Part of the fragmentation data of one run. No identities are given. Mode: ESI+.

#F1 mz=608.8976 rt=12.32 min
m/z,intensidade [%]
129.9885,11
135.0003,18
150.1247,13
158.9630,24
200.9528,100
201.9634,14
226.9513,21
235.1292,10
259.9262,10
270.9761,8
283.2733,11
294.9386,13
316.8730,10
332.2206,18
335.0087,11
336.8617,12
336.9279,22
339.1119,8
366.9076,9
379.9173,11
389.2371,17
392.8774,10
394.8800,10
404.9168,14
415.1689,12
462.3584,8
491.3069,8
503.1823,7
509.4113,10
525.2129,10
527.3221,9
543.2904,9
548.2512,11
593.4771,13
606.3212,7
606.4142,14

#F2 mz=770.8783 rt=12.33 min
m/z,intensidade [%]
139.0351,5
158.9649,5
174.9333,5
200.9566,13
226.9508,100
227.9569,10
243.9474,6
270.9728,4
284.9203,4
294.9384,20
295.9529,6
296.9878,5
344.8717,4
345.1748,5
359.9835,4
362.9275,22
363.9247,9
364.2934,4
364.9301,5
366.4274,4
366.8885,4
430.9149,17
431.9529,4
462.8635,5
490.0813,5
498.9030,13
499.9020,4
518.9921,5
560.8251,4
567.9008,4
569.1223,5
634.8866,4
643.6268,4
650.2073,4
669.1812,5
768.5964,4

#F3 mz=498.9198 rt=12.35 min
m/z,intensidade [%]
90.9744,12
91.9781,7
150.1314,5
158.8577,4
158.9624,100
158.9957,6
159.0886,3
159.9643,11
161.0779,2
172.9508,4
186.1219,6
226.9502,87
227.0238,3
227.1407,5
228.9515,5
230.9236,6
253.1326,6
269.1336,6
282.8802,6
297.0688,5
298.9068,5
309.1152,4
311.1409,4
323.2876,2
325.1653,6
347.2506,4
365.1887,6
366.9097,5
386.2413,8
431.1985,6
496.5370,4
497.2202,7
497.2664,8

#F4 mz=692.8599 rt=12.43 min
m/z,intensidade [%]
150.9794,12
158.9613,9
200.9496,28
216.9208,42
217.9415,13
218.9175,15
226.9509,100
265.9641,12
268.9454,17
270.9898,13
282.9584,11
285.0042,9
285.9356,22
286.9360,12
294.9321,16
321.2560,9
333.9531,11
340.9062,11
352.8972,23
353.9138,11
354.8954,17
379.2425,12
404.9174,11
409.2332,10
420.8956,11
422.2055,14
423.0688,11
423.1220,10
425.3314,10
430.9152,11
472.8847,11
625.3595,10
674.6647,9
689.4853,15
689.7808,12
690.4448,10

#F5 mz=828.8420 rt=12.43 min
m/z,intensidade [%]
164.1424,19
200.9513,29
216.9234,13
217.9239,12
226.9504,100
294.9412,24
299.0904,11
311.9290,12
321.1954,16
326.9132,10
336.9290,11
350.9072,10
352.9019,33
354.8965,20
361.9381,13
362.9193,12
406.9526,11
418.9282,12
420.8823,37
421.8992,11
430.9143,26
446.2944,10
447.9145,11
460.9001,14
472.9091,13
488.8635,20
489.8875,12
492.7944,14
498.9054,16
558.8848,12
598.8632,15
678.7546,13
692.8367,11
703.8125,11
754.0826,11
761.5107,12

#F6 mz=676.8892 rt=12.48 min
m/z,intensidade [%]
150.1239,12
151.0984,16
200.9512,54
218.9169,12
221.1487,12
226.9489,23
268.9603,12
272.9438,11
296.9381,14
308.9539,13
311.9485,12
333.9368,10
336.9249,100
337.9200,10
362.9207,13
369.8850,15
401.9645,17
402.9415,12
404.9124,50
407.9237,12
455.2327,10
469.9267,10
471.3169,10
472.8958,33
474.9425,12
490.8587,14
498.9030,10
503.4117,15
514.8761,10
516.9374,10
540.8879,12
542.1885,13
543.2549,10
546.3067,11
608.8883,10
673.6277,12

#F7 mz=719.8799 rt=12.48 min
m/z,intensidade [%]
158.9673,20
174.9560,12
197.0791,17
200.9503,14
226.9506,100
227.9417,11
228.9527,14
242.9304,14
243.9430,32
244.9511,17
276.9234,13
294.9402,16
310.9318,19
311.9380,15
326.9007,12
337.9309,13
362.9248,21
363.9267,14
373.3032,11
378.9099,27
394.8738,11
398.8146,13
430.9103,17
437.1820,12
446.8962,14
447.4195,15
447.9080,14
456.1759,18
490.8675,13
514.8845,13
534.8822,17
596.9065,11
598.8237,17
647.5320,13
668.8686,16
681.5746,16

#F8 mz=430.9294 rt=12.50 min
m/z,intensidade [%]
53.0625,6
90.9761,32
148.9998,10
158.9633,100
158.9884,20
159.9686,9
167.0994,13
181.0206,13
200.9455,12
226.9508,35
227.0031,5
227.0252,5
227.9456,9
230.0900,13
263.1245,7
293.2126,12
294.9395,7
311.2888,8
325.2089,11
347.7928,6
373.2657,9
385.1944,9
428.4182,15
429.3182,8

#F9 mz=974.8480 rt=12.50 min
m/z,intensidade [%]
200.9427,12
226.9514,77
227.9576,16
244.9268,12
294.9404,12
361.8690,12
362.9270,50
383.0608,12
397.9615,15
422.8835,15
430.9059,64
469.9409,17
472.8835,12
496.9458,15
498.8959,100
499.8960,12
499.9316,20
502.3820,15
527.8782,15
566.8817,49
568.8831,13
569.0445,12
570.8262,12
634.8680,30
635.8801,23
636.9774,12
641.1482,12
700.7886,12
702.8784,31
703.8810,12
710.9882,12
719.8406,12
728.5005,11
770.8302,20
799.8135,14
844.8205,12

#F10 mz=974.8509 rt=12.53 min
m/z,intensidade [%]
132.9905,12
158.9633,32
216.9218,15
226.9483,67
227.9526,15
242.9117,14
265.9623,15
294.9336,27
336.9507,21
344.9765,15
362.9219,32
378.9223,11
380.9394,13
430.9138,100
431.9243,22
475.9420,13
476.8672,11
498.9009,53
507.3840,11
533.4648,12
540.9188,12
562.7977,12
563.8132,12
566.8819,64
567.8846,18
567.9063,15
634.8721,22
636.8756,16
644.8701,11
676.8591,12
699.8063,12
702.8641,12
717.5117,12
728.8309,13
786.8338,13
939.8992,13

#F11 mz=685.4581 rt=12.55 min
m/z,intensidade [%]
158.9625,41
189.1362,28
197.9708,31
198.9493,43
200.9482,82
207.1675,40
216.9226,42
218.9211,30
226.9491,100
243.9548,42
255.1113,42
262.8844,32
284.9147,34
336.9430,36
345.0685,44
365.0771,29
385.8646,43
389.2260,30
411.2213,29
411.8511,33
414.8622,57
414.9466,47
422.9755,33
431.9163,28
446.1228,33
463.8665,31
498.8884,42
544.8736,43
570.8756,30
582.8685,34
619.2779,32
620.8042,36
669.4435,34
682.5293,35
683.3146,38
683.6132,47

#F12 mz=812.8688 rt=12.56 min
m/z,intensidade [%]
150.1246,100
150.1455,10
151.1274,31
200.9499,12
226.9518,20
243.9345,10
268.9661,10
270.9759,20
290.1453,13
294.9312,10
336.0304,10
336.9200,15
338.9369,8
362.9280,16
401.9555,13
402.9292,13
404.9002,14
430.9060,17
469.9106,10
472.9030,46
473.9377,10
475.7721,9
488.8885,10
540.8826,9
582.8636,8
608.8829,23
609.9087,9
624.8690,11
643.0865,12
676.8563,20
679.8646,10
699.3896,8
702.9309,9
809.4799,9
810.5597,9
811.0661,8

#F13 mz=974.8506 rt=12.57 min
m/z,intensidade [%]
132.9888,17
158.9621,29
226.9478,82
227.9548,12
268.9351,14
294.9406,28
323.1953,13
362.9268,38
362.9870,19
364.9386,17
365.1059,13
404.9200,16
430.9127,100
431.9200,27
442.2958,13
453.0628,14
473.9101,18
498.8908,52
499.9142,13
515.9170,13
544.7700,13
566.8880,52
597.8473,16
634.8777,30
648.4309,12
650.9825,19
660.8195,12
680.0244,22
699.8043,16
702.8569,18
703.8852,14
708.2903,15
723.9746,12
769.5551,14
838.8415,16
930.7798,12

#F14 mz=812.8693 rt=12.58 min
m/z,intensidade [%]
126.9808,6
150.1260,100
151.1300,14
226.9507,7
265.9615,6
294.9431,6
307.2572,5
309.1404,6
341.0563,5
362.9249,5
380.9063,5
404.9116,6
404.9640,6
405.2564,6
408.7455,5
430.9158,9
469.9370,9
472.9076,13
473.3124,6
540.8837,12
544.9372,6
557.8821,7
566.8633,6
566.9106,5
573.1971,5
583.8765,5
605.9131,9
608.8877,18
676.8511,6
676.8820,5
678.1003,5
702.8560,5
742.8218,5
743.6085,8
745.4331,5
771.8589,5

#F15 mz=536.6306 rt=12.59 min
m/z,intensidade [%]
129.9813,33
129.9971,60
173.0850,100
175.9560,48
215.9774,61
218.9327,49
230.9275,45
265.1369,68
265.9672,51
277.1367,70
292.3245,26
298.3301,57
298.9182,51
299.3037,46
300.8896,35
309.8095,39
354.7987,42
370.0207,56
386.2427,55
401.2605,23
411.1597,60
434.8818,52
448.3693,81
492.2597,32
521.5746,42
532.5124,35
533.3531,43
533.3853,60
534.2222,45
534.5856,42

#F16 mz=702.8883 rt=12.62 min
m/z,intensidade [%]
90.9752,4
129.0458,4
150.0661,5
153.0453,3
158.9634,15
200.9500,4
216.9202,4
226.9514,100
227.1765,3
228.9477,5
243.9379,4
270.9856,4
294.9387,17
295.9565,5
298.9250,4
299.1590,4
317.1420,4
338.8734,3
362.9242,26
366.8920,3
374.2321,3
375.1914,3
430.9121,18
431.3612,4
480.7632,4
488.8568,3
488.8920,3
498.1809,3
498.9066,4
503.8606,3
519.3543,4
524.8339,3
557.3987,4
563.8354,3
573.8698,5
637.4007,3

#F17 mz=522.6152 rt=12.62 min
m/z,intensidade [%]
122.9409,43
135.0002,41
158.9511,42
184.9785,56
190.9291,40
221.1231,63
222.1215,63
226.9466,100
243.0528,51
252.8675,38
261.1084,51
270.3079,34
275.0138,49
279.1348,41
319.1725,17
320.9527,33
335.1359,60
366.8043,61
385.1873,42
433.3227,40
435.1765,44
453.1904,45
462.1953,41
519.2590,39
519.6673,37
520.6159,23

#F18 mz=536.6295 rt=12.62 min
m/z,intensidade [%]
91.0512,90
129.9880,73
135.0002,63
158.9787,63
191.1078,57
197.9778,55
200.9541,88
203.0362,67
226.9535,100
242.9132,68
251.1236,65
262.8733,50
266.9710,77
277.1069,92
298.9216,27
336.8249,43
338.1850,80
368.9113,95
379.2693,68
396.1897,77
404.2839,87
406.8731,75
442.8197,88
442.8741,87
469.2389,58
469.8081,75
473.1571,63
473.8804,65
478.2487,57
491.2755,58
531.1388,72

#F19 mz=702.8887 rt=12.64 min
m/z,intensidade [%]
158.9635,10
159.9659,4
226.9500,100
227.0777,2
227.9539,4
234.8810,2
243.9401,2
251.2426,4
265.9500,6
294.9368,8
295.9344,2
298.9033,2
362.9260,18
364.9225,3
393.3136,4
430.9170,13
431.9137,3
434.1708,2
435.3036,3
441.3661,2
464.8931,4
472.9130,4
474.9060,3
498.8990,3
502.8741,2
566.8193,3
566.8652,3
569.3807,4
614.5100,2
629.8589,3
634.2921,3
641.5947,3
673.1378,2
699.4447,3
699.6372,3
700.5873,2

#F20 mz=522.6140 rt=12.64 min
m/z,intensidade [%]
128.9482,80
181.1033,66
197.1100,28
220.9536,71
226.9488,82
251.1196,60
252.1551,42
293.1644,71
295.1168,58
308.1746,60
313.0535,75
320.8624,62
335.2367,82
366.9059,68
387.2902,72
388.3327,37
454.3207,65
479.3836,48
486.4159,65
516.7325,52
519.5294,38
520.8275,100

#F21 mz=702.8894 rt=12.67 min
m/z,intensidade [%]
90.9803,7
134.9969,5
158.9634,20
191.0598,4
200.9502,5
216.9287,6
226.9504,100
227.9548,7
242.9181,5
246.2636,4
286.9136,3
294.9341,21
295.9417,5
338.9627,4
362.9221,34
363.9289,4
364.9289,5
401.9437,4
412.8939,4
430.9133,12
431.9206,4
433.0878,4
436.9772,5
438.8221,4
442.8669,5
498.9063,4
515.0601,4
528.7220,4
529.0012,3
531.0859,4
566.8649,4
593.8701,4
625.5589,6
642.6427,4
701.1699,4
701.3702,4

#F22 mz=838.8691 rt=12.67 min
m/z,intensidade [%]
150.1309,10
158.9639,19
189.1363,10
226.9497,98
227.9497,9
228.9432,8
265.9588,7
275.7517,8
294.9326,18
298.9058,7
299.0779,8
332.1382,7
336.9212,8
345.2461,13
352.8907,7
362.9248,72
363.9146,7
371.8810,7
377.1884,8
411.1689,11
420.8866,7
429.8757,8
430.9066,100
432.9120,6
447.8943,8
472.8942,8
498.9048,33
499.8892,7
519.8634,10
540.9045,7
566.8934,9
568.8852,7
625.9522,9
629.5024,8
634.8716,9
685.4390,7

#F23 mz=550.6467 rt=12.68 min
m/z,intensidade [%]
107.9619,61
131.9322,46
158.9601,45
200.9502,51
203.1341,84
214.0848,52
216.9216,64
226.9496,99
265.9588,45
271.8920,27
313.1934,79
336.9139,69
371.1483,69
372.3417,81
407.2478,46
417.1103,64
463.2368,31
473.3834,61
481.2663,55
485.2431,60
529.4178,31
534.2737,100
546.7661,37
547.3918,85
547.4644,51
547.8882,49
548.7690,27

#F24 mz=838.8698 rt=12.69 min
m/z,intensidade [%]
158.9603,23
226.9490,95
247.8252,14
259.9153,13
268.9702,8
294.9398,25
294.9730,8
306.1375,9
354.9096,9
362.9243,76
401.9327,9
411.8805,13
430.8470,12
430.9119,100
431.9133,17
432.9605,9
437.8649,8
438.8983,13
472.8824,9
487.5882,9
498.9006,41
557.8616,9
566.8821,21
569.8886,8
574.8499,9
582.8701,12
626.8454,10
626.8952,9
634.8558,13
637.3176,9
697.8556,11
699.5074,8
702.8749,9
758.9727,10
780.7508,8
802.8370,10

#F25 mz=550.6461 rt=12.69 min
m/z,intensidade [%]
142.9333,48
200.9451,97
212.0866,52
223.2105,47
226.9486,44
230.9234,62
233.1699,44
233.9059,58
276.9268,58
285.2818,67
322.2433,59
348.2896,100
353.9092,64
354.1526,79
378.1949,56
393.3094,66
413.2630,40
418.1241,47
419.2398,59
448.3969,63
473.3499,47
492.2355,45
539.6892,37
546.4697,27
548.4068,47
548.6132,53
548.8357,40

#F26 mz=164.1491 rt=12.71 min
m/z,intensidade [%]
67.0337,4
91.0512,4
93.0567,8
94.0707,4
105.0563,3
106.0633,6
107.0685,4
113.9282,3
118.0584,4
119.0707,7
120.0804,24
121.0852,13
130.0630,3
131.0685,7
133.0900,3
134.0957,73
135.0382,3
135.1030,100
136.1062,16
146.0954,3
147.1016,3
148.1115,24
149.1182,21
149.1459,3
150.1204,10
151.1285,4
162.1030,4
162.1284,3

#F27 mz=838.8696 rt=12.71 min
m/z,intensidade [%]
158.9612,10
173.0797,8
226.9508,87
233.1375,8
251.1174,8
294.9377,31
300.1168,9
336.9236,11
352.2430,11
354.8961,10
362.9261,31
363.9247,16
364.9358,10
404.9085,9
421.0447,8
422.8781,8
430.1717,9
430.9135,100
431.9203,15
437.1716,9
498.9015,32
499.8983,9
500.9077,9
514.8836,9
566.8845,9
570.4234,9
600.8690,10
632.3662,8
634.8745,16
652.8635,8
661.8286,8
669.8604,9
698.7791,13
706.8567,9
770.6385,8
770.8706,11

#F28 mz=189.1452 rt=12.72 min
m/z,intensidade [%]
106.0644,10
107.0814,13
119.0683,8
120.0781,7
128.9667,8
131.0704,10
134.0966,100
135.0992,37
143.0720,12
145.0738,9
145.0906,7
148.1123,8
149.1198,57
150.1197,8
159.0917,6
160.1069,10
162.1208,10
162.1841,3
173.1033,7
174.1101,25
187.1231,8

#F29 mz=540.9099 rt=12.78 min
m/z,intensidade [%]
129.9848,10
131.0694,18
132.9880,13
134.9992,24
135.9768,5
150.1259,12
156.9465,17
158.9621,55
179.0649,20
200.9498,100
201.1872,8
226.9458,30
227.1009,8
248.9002,15
265.9652,15
268.9392,17
269.1326,9
270.9771,10
301.1774,13
311.1538,6
336.9245,28
367.1638,12
405.1739,8
411.2347,12
423.0327,11
471.3286,11
481.8076,16
509.3038,12
537.6270,11
538.3775,16
538.4769,8
538.5370,10
538.6144,32
539.3287,12

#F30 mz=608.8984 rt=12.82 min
m/z,intensidade [%]
132.9628,5
158.9594,19
198.9830,10
200.9511,100
201.9512,17
203.1567,4
226.9517,16
230.9319,6
237.1090,10
240.9706,3
241.1714,9
249.1641,10
265.9513,11
267.1838,8
269.9658,8
270.9715,15
277.9305,9
280.0712,4
309.2016,13
312.9680,7
336.9193,15
363.2580,6
371.2479,8
378.9218,7
407.9388,9
409.1576,5
462.3376,8
533.3677,6

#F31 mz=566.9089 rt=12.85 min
m/z,intensidade [%]
90.9742,6
106.9517,5
156.9527,5
158.9641,49
159.9697,5
161.0128,3
200.9517,4
209.0323,3
216.9232,3
225.8806,4
226.9510,100
227.9498,5
228.7943,2
228.9599,12
243.9380,6
255.1196,4
256.9666,3
267.2769,5
294.9361,6
295.1214,4
298.8116,3
298.9217,3
311.1351,5
317.1031,4
322.1734,4
354.9150,4
361.1472,3
362.9301,6
366.8921,5
367.1819,4
373.8782,3
505.1930,4
533.3120,5
563.4578,5
564.6073,3
565.3064,3

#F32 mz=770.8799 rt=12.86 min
m/z,intensidade [%]
108.0826,8
158.9630,28
161.0154,9
177.0162,12
223.0986,9
226.9506,100
235.1291,9
243.9380,7
260.9442,7
265.9575,7
294.9415,48
295.9391,7
362.9271,85
364.9268,7
393.0272,8
404.9247,7
414.2649,8
420.8734,9
430.9158,68
431.9213,8
432.0230,7
432.9418,10
436.8514,7
436.8888,8
446.9126,7
457.2585,9
467.2753,8
498.8984,19
527.8842,7
556.8728,7
566.9163,8
573.8271,7
633.0172,8
634.8962,10
641.8605,9
696.8393,7

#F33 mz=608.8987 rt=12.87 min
m/z,intensidade [%]
90.9772,15
135.0002,12
150.1246,13
158.9688,26
160.9699,9
200.9515,100
216.9203,12
226.9546,56
243.9442,9
249.1628,14
251.1553,11
265.9664,22
268.9438,8
268.9682,8
270.9741,10
271.9859,10
294.9402,10
336.9281,77
337.9346,10
338.9630,10
339.0457,13
362.9280,11
369.1944,12
401.9397,8
404.9165,26
405.9425,9
446.9041,9
447.8984,11
472.8972,19
477.3050,11
514.9012,9
515.8004,9
582.8777,13
583.8919,9
606.3748,13
607.3356,11

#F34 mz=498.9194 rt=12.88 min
m/z,intensidade [%]
90.9750,18
107.9670,5
143.0890,6
158.9651,100
158.9942,6
159.1171,3
159.9190,4
159.9680,7
160.9651,5
161.0207,4
162.9457,5
181.9141,8
226.9527,58
227.1211,2
227.9526,4
246.9034,4
255.0629,4
285.0551,6
287.1591,4
288.0467,3
294.9419,9
351.9860,6
354.9682,4
361.2198,3
362.2493,3
363.1741,3
395.2682,4
460.9009,4
463.3781,3
466.2400,4
472.7904,2
473.0154,2
481.3100,5
497.3607,6

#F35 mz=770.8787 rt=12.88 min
m/z,intensidade [%]
136.1197,5
151.1239,5
158.9657,7
222.9742,4
226.9523,100
228.9633,4
239.9667,5
294.9403,20
296.9436,6
336.9864,10
352.8977,9
353.2567,5
362.9308,45
378.9022,5
395.2405,4
413.2884,5
428.0907,5
430.9169,38
431.9205,7
434.7707,5
439.1514,6
477.3363,6
487.0115,5
487.3674,5
490.9326,4
498.9076,9
566.8936,4
572.8657,5
576.3959,6
624.8381,6
635.9259,4
651.9601,4
692.8431,5
702.9006,6
706.8423,6
714.6364,5

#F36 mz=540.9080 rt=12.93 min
m/z,intensidade [%]
90.9750,20
92.9023,10
124.1151,23
129.9954,22
134.9992,34
138.1255,12
158.9635,20
179.0657,15
181.9454,12
189.0768,14
197.9781,17
200.9523,100
201.9521,16
226.9492,26
249.1525,16
251.1544,21
268.9966,13
269.0391,17
270.9761,32
274.0995,15
279.1506,16
291.1508,10
294.9358,16
310.8673,14
318.7912,16
323.1017,19
335.1895,14
344.8629,14
362.9182,15
465.2711,10
498.2906,24
537.6213,28
538.6028,30
538.6107,17
539.2554,16
539.3201,20

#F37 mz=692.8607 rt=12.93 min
m/z,intensidade [%]
158.9635,36
200.9485,24
205.0626,11
216.9217,55
218.9189,39
226.9507,100
294.9351,24
321.9580,16
329.2334,13
334.2683,14
336.9246,21
352.8963,59
353.9018,11
355.1688,11
362.9252,12
403.0312,12
413.2555,10
420.8784,22
421.8973,15
424.8785,10
430.9384,22
432.9031,13
434.8929,11
472.8990,17
488.9345,12
502.8753,18
504.2523,12
546.8334,14
569.3812,10
659.3151,12
689.1624,10
690.2541,11
690.4058,14
690.4999,11
690.6235,11
691.1472,18

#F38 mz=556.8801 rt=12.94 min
m/z,intensidade [%]
158.9660,29
179.0630,10
197.9716,10
200.9525,35
201.9481,14
208.9395,13
216.9220,26
217.9261,11
218.9320,13
226.9481,100
227.9514,14
230.9389,14
237.1069,15
264.9352,8
265.1523,11
272.9311,13
276.8841,12
276.9239,12
294.9404,15
311.2886,10
355.1500,14
362.9598,9
416.8803,11
423.2065,10
428.8958,11
434.8763,10
447.8919,10
481.2376,9
498.3705,17
553.6211,11
554.3683,14
554.4549,10
554.6517,11
554.8721,13
555.2753,9
555.3456,16

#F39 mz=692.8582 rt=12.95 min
m/z,intensidade [%]
135.0557,11
158.9625,25
159.1846,10
200.9493,25
208.9459,12
216.9254,61
218.9189,15
226.9507,100
227.9612,13
265.9639,16
287.1382,16
294.9383,22
305.1716,16
319.2330,10
336.9158,15
337.9216,10
352.8974,14
362.9145,13
377.9335,9
386.2780,11
415.8704,10
421.9085,18
422.0336,9
422.8767,12
425.1465,14
430.9109,11
472.8935,11
498.9098,10
517.9584,10
532.8753,12
572.4882,10
592.8369,13
612.8510,12
614.8134,11
690.1428,12
691.2972,12

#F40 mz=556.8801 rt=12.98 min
m/z,intensidade [%]
129.9874,19
148.9350,13
149.0201,14
158.9633,40
158.9893,6
161.1876,13
178.0828,15
195.0992,14
200.9512,38
216.0658,18
216.9217,43
217.0059,15
218.9141,17
226.7555,14
226.9531,100
230.9282,15
281.9257,7
284.9915,16
292.8939,14
303.1213,14
325.1245,13
329.2355,8
362.9280,8
364.1689,14
409.2101,11
421.2911,10
424.3112,11
497.3124,12
528.9974,6
553.6479,12
554.6540,13
555.3708,15

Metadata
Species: Acropora yongei
Mass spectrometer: maXis
Run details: method: C18 UPLC, positive ESI, maXis Q-TOF; extract: 70% methanol; material: coral tissue extract
Data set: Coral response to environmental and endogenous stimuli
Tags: coral, bleaching, growth, ontogeny
MassIVE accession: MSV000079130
